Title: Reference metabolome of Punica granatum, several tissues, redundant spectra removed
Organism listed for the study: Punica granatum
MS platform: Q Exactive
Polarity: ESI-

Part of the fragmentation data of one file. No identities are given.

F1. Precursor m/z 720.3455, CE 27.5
61.988; 999

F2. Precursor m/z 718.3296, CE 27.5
61.988; 999

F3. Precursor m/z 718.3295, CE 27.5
61.988; 999

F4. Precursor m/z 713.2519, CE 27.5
61.988; 40 / 79.957; 37 / 96.960; 999

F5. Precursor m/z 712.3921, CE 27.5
61.988; 999

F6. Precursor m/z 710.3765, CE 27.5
61.988; 999

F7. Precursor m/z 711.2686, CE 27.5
59.014; 999 / 61.988; 437 / 96.960; 55 / 136.017; 47 / 151.040; 60 / 209.119; 147 / 227.128; 40 / 311.094; 39 / 314.116; 47 / 329.140; 205 / 341.139; 107 / 343.119; 102 / 488.345; 64 / 489.355; 65

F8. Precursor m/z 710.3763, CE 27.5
61.988; 999

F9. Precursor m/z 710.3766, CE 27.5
61.988; 999

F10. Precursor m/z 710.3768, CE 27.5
61.988; 999 / 488.344; 42

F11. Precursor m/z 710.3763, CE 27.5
61.988; 999

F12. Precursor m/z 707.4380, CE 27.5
59.014; 41 / 71.014; 33 / 183.139; 57 / 211.134; 966 / 212.138; 60 / 235.083; 46 / 253.093; 104 / 277.217; 999 / 278.221; 92

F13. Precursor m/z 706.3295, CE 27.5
59.014; 32 / 61.988; 999 / 183.139; 52 / 209.119; 62 / 485.328; 52 / 674.348; 75

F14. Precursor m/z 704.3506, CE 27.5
61.988; 999

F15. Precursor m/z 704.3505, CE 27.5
61.988; 999

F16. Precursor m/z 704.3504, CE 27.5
61.988; 999

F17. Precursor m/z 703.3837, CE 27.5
61.988; 306 / 66.026; 294 / 78.959; 462 / 80.000; 217 / 84.026; 274 / 152.996; 340 / 190.169; 292 / 207.105; 254 / 241.145; 331 / 255.233; 562 / 277.217; 999

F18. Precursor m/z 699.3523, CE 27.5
96.960; 34 / 145.030; 43 / 169.014; 31 / 455.317; 304 / 456.321; 39 / 501.323; 999 / 502.326; 169 / 699.356; 55

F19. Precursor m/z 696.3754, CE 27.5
61.988; 999

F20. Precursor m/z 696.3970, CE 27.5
61.988; 999

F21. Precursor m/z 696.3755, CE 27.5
61.988; 999

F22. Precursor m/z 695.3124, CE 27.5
59.014; 999 / 78.959; 121 / 695.312; 464

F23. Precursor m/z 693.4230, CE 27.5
59.014; 999 / 61.988; 107 / 96.960; 31 / 209.118; 33 / 211.134; 40 / 471.311; 394 / 472.316; 59 / 487.343; 673 / 488.347; 95 / 613.395; 115

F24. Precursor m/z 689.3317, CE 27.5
58.925; 254 / 59.014; 276 / 61.988; 861 / 71.014; 528 / 121.030; 864 / 171.103; 500 / 209.118; 999 / 211.134; 943 / 223.134; 355 / 443.193; 307 / 487.285; 288

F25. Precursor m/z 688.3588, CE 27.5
78.959; 51 / 79.957; 31 / 96.960; 999

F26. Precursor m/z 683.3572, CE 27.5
197.022; 47 / 255.159; 31 / 409.311; 104 / 421.311; 39 / 439.321; 165 / 473.328; 999 / 474.331; 150 / 517.318; 31 / 683.357; 117

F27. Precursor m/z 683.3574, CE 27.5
73.030; 42 / 119.050; 161 / 163.040; 120 / 197.022; 56 / 407.296; 43 / 485.328; 999 / 486.331; 153 / 683.359; 180

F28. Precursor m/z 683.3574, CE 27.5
61.988; 40 / 73.030; 38 / 119.050; 120 / 163.040; 88 / 197.022; 61 / 407.296; 37 / 485.327; 999 / 486.331; 147 / 683.359; 176

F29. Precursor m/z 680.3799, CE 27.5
61.988; 999

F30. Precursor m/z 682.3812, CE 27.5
61.988; 999

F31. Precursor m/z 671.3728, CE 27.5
78.959; 193 / 96.960; 105 / 117.035; 151 / 119.051; 237 / 121.030; 616 / 145.030; 724 / 163.040; 125 / 255.234; 140 / 497.328; 231 / 589.296; 95 / 617.384; 999 / 618.390; 224 / 635.392; 607 / 636.403; 103

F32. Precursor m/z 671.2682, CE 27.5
74.964; 75 / 78.959; 183 / 117.991; 57 / 152.996; 201 / 255.233; 97 / 279.230; 76 / 345.805; 56 / 375.098; 58 / 391.226; 68 / 401.784; 63 / 523.177; 70 / 671.268; 999

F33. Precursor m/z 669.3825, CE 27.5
61.988; 999

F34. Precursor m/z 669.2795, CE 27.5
78.959; 493 / 149.001; 268 / 194.989; 480 / 205.160; 204 / 285.126; 37 / 355.168; 77 / 401.156; 999 / 402.160; 75 / 669.279; 889

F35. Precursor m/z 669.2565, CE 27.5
78.959; 366 / 117.035; 107 / 119.050; 92 / 145.030; 539 / 150.069; 107 / 163.041; 86 / 171.007; 103 / 294.112; 114 / 299.991; 455 / 300.999; 999 / 302.003; 84 / 307.083; 319 / 361.166; 115 / 669.261; 144

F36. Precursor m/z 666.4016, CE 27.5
61.988; 999 / 603.405; 82

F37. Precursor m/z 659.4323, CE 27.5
59.014; 999 / 69.472; 42

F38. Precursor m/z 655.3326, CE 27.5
59.014; 999 / 117.035; 41 / 141.017; 785 / 145.030; 134 / 211.134; 56 / 275.062; 53 / 300.999; 34 / 535.276; 50

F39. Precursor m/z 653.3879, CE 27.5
61.988; 999

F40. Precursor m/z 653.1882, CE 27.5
61.988; 90 / 133.030; 79 / 151.004; 50 / 285.041; 999 / 286.044; 60 / 609.197; 36 / 653.188; 49

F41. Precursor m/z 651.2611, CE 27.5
59.014; 112 / 61.988; 197 / 71.014; 38 / 74.991; 999 / 96.960; 86 / 120.997; 89 / 169.014; 53 / 300.999; 39 / 305.159; 40 / 381.159; 146 / 409.153; 105 / 503.339; 86 / 589.264; 66 / 651.268; 184

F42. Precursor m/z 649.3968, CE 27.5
119.051; 37 / 145.030; 70 / 423.327; 422 / 424.332; 52 / 469.333; 999 / 470.336; 129

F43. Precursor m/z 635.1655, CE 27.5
79.958; 33 / 96.960; 999 / 537.198; 33

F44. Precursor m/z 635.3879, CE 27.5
78.959; 999 / 96.960; 273 / 109.866; 253 / 125.025; 541 / 150.006; 271 / 169.014; 522 / 255.232; 461 / 453.333; 529

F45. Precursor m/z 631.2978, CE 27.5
107.014; 322 / 123.009; 69 / 125.025; 682 / 139.004; 28 / 151.004; 32 / 169.014; 899 / 631.297; 999

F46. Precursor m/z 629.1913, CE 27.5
78.959; 63 / 79.957; 33 / 96.960; 999

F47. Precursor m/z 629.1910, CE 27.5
78.959; 88 / 79.958; 32 / 96.960; 999

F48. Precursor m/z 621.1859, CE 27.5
96.960; 999 / 523.219; 50

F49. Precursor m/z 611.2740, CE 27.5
78.959; 617 / 79.957; 33 / 96.960; 999 / 96.970; 879 / 277.218; 36

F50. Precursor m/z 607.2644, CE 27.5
78.959; 127 / 79.958; 33 / 96.960; 999 / 96.969; 186

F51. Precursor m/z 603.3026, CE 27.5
60.993; 127 / 70.979; 55 / 87.009; 39 / 88.004; 122 / 88.988; 740 / 89.025; 999 / 92.928; 51

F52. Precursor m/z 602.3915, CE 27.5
61.988; 999

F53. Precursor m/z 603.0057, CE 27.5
57.916; 66 / 128.018; 76 / 229.014; 70 / 238.945; 73 / 300.999; 999 / 399.192; 75

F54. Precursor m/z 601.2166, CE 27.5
78.959; 110 / 79.957; 31 / 96.960; 999 / 96.969; 184

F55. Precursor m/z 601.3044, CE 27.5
78.959; 218 / 79.957; 40 / 96.960; 999 / 96.970; 356 / 171.103; 175 / 211.134; 151

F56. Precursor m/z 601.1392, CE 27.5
78.959; 550 / 96.970; 999 / 259.023; 43 / 601.139; 37

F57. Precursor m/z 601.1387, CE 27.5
78.959; 559 / 96.960; 180 / 96.970; 999 / 259.022; 46 / 601.138; 43

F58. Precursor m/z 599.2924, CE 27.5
60.993; 166 / 61.988; 40 / 78.959; 43 / 88.988; 999 / 89.025; 247 / 96.960; 54 / 96.970; 62 / 285.040; 45

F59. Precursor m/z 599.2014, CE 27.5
78.959; 104 / 96.960; 999 / 96.969; 187 / 247.025; 52 / 285.041; 33

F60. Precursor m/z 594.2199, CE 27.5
61.988; 999 / 96.960; 46 / 269.046; 58 / 270.049; 56 / 285.040; 45 / 286.044; 43

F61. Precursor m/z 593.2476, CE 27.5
61.988; 35 / 78.959; 106 / 79.957; 32 / 96.960; 999 / 96.969; 171 / 111.009; 66 / 285.041; 46 / 499.089; 45

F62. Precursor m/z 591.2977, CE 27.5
96.960; 999 / 471.348; 43 / 591.299; 312

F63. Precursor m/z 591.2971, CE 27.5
96.960; 999 / 471.348; 63 / 591.300; 386

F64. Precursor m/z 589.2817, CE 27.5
96.960; 999 / 423.328; 67 / 469.331; 42 / 589.286; 388

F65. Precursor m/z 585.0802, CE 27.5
96.960; 999 / 169.014; 64 / 469.099; 34 / 487.110; 97

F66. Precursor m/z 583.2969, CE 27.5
61.988; 59 / 78.959; 620 / 96.960; 549 / 96.970; 999 / 501.323; 402

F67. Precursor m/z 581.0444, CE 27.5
96.960; 999 / 169.014; 36 / 483.078; 79

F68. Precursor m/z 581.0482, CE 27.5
96.960; 999 / 125.025; 52 / 169.014; 81 / 483.078; 154

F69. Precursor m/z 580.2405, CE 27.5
59.014; 39 / 61.988; 999

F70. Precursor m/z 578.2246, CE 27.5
61.988; 999 / 285.040; 87 / 286.044; 64 / 515.250; 115

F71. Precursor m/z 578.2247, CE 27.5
61.988; 999

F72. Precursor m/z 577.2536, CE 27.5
78.959; 121 / 96.960; 999 / 96.969; 181

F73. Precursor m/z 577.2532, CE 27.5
78.959; 157 / 96.960; 999 / 96.969; 238

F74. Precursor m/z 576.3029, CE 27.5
61.988; 999

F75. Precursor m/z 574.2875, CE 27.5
61.988; 999

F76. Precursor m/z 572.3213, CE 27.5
61.988; 999 / 487.343; 138 / 572.320; 699

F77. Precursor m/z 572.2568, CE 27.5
61.988; 999

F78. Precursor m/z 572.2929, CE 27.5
61.988; 999

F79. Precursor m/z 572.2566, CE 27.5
61.988; 999

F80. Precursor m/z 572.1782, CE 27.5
116.051; 45 / 160.041; 999 / 204.030; 56 / 528.187; 36 / 572.178; 100

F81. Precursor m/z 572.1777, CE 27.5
116.051; 38 / 160.041; 999 / 204.030; 44 / 366.083; 116 / 572.178; 114

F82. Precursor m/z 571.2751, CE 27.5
61.988; 32 / 78.959; 55 / 96.970; 76 / 99.926; 215 / 100.934; 42 / 115.921; 870 / 116.929; 36 / 221.192; 62 / 265.181; 36 / 283.192; 75 / 287.223; 137 / 471.346; 52 / 473.355; 27 / 571.274; 999

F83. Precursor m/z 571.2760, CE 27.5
61.988; 55 / 78.959; 63 / 96.970; 71 / 99.009; 61 / 99.926; 103 / 100.934; 43 / 115.921; 999 / 116.929; 32 / 471.348; 127 / 571.273; 709

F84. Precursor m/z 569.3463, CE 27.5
487.343; 999 / 488.347; 87 / 569.346; 640

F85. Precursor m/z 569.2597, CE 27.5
78.959; 90 / 96.970; 143 / 99.926; 74 / 100.934; 35 / 115.921; 999 / 116.921; 33 / 125.098; 38 / 469.332; 50 / 471.344; 61 / 569.258; 512

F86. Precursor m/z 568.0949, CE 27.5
61.988; 999 / 96.960; 36 / 110.025; 36 / 169.014; 53 / 285.040; 39 / 286.044; 36

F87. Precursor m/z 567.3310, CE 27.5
61.987; 140 / 485.328; 999 / 486.331; 87 / 567.331; 660

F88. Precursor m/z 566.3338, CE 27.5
59.014; 83 / 61.988; 999

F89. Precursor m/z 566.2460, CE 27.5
61.988; 999

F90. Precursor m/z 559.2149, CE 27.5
59.014; 116 / 61.988; 999

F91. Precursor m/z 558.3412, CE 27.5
61.988; 999 / 211.133; 43 / 473.364; 274 / 558.341; 859
